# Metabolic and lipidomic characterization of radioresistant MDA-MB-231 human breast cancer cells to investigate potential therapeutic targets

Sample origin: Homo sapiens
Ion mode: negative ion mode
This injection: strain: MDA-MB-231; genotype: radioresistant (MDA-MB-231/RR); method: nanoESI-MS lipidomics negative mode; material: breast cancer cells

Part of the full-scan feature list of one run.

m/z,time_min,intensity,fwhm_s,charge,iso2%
1043.9,1.70,3.4e3,4,-,-
757.4,1.70,3.3e3,3,-,-
1036.4,1.70,3.2e3,8,1,-
804.4,1.70,3.2e3,6,-,-
508.6,1.70,3.0e3,2,-,-
1108.9,1.70,2.9e3,2,1,-
654.0,1.70,2.9e3,5,-,-
782.6,1.70,2.9e3,2,-,-
1035.8,1.70,2.9e3,2,-,-
630.9,1.70,6.9e3,3,-,-
578.0,1.70,6.7e3,6,-,-
831.8,1.70,6.2e3,3,1,-
613.3,1.70,6.0e3,6,-,-
805.5,1.70,6.0e3,9,-,-
588.0,1.70,5.5e3,8,-,-
597.3,1.70,5.0e3,11,-,-
831.3,1.70,5.0e3,3,-,-
1065.3,1.70,4.9e3,3,-,-
1062.9,1.70,4.8e3,6,1,-
1089.8,1.70,4.4e3,3,1,-
569.2,1.70,4.3e3,5,-,-
1039.4,1.70,4.0e3,8,-,-
630.3,1.70,4.0e3,4,-,-
1085.6,1.70,3.7e3,4,1,-
1088.0,1.70,3.7e3,11,1,-
1096.0,1.70,3.5e3,6,1,-
599.4,1.70,3.4e3,13,-,-
1036.6,1.70,3.3e3,6,1,-
1060.8,1.70,3.3e3,3,1,-
636.1,1.70,3.2e3,9,-,-
1041.7,1.70,3.2e3,2,-,-
631.5,1.70,3.2e3,4,-,-
634.5,1.70,3.1e3,3,-,-
553.2,1.70,3.0e3,12,-,-
816.2,1.70,3.0e3,7,-,-
1110.6,1.70,2.9e3,6,-,-
638.2,1.70,2.8e3,4,-,-
784.5,1.70,6.8e3,4,-,-
666.1,1.70,6.3e3,4,-,-
606.9,1.70,6.3e3,4,-,-
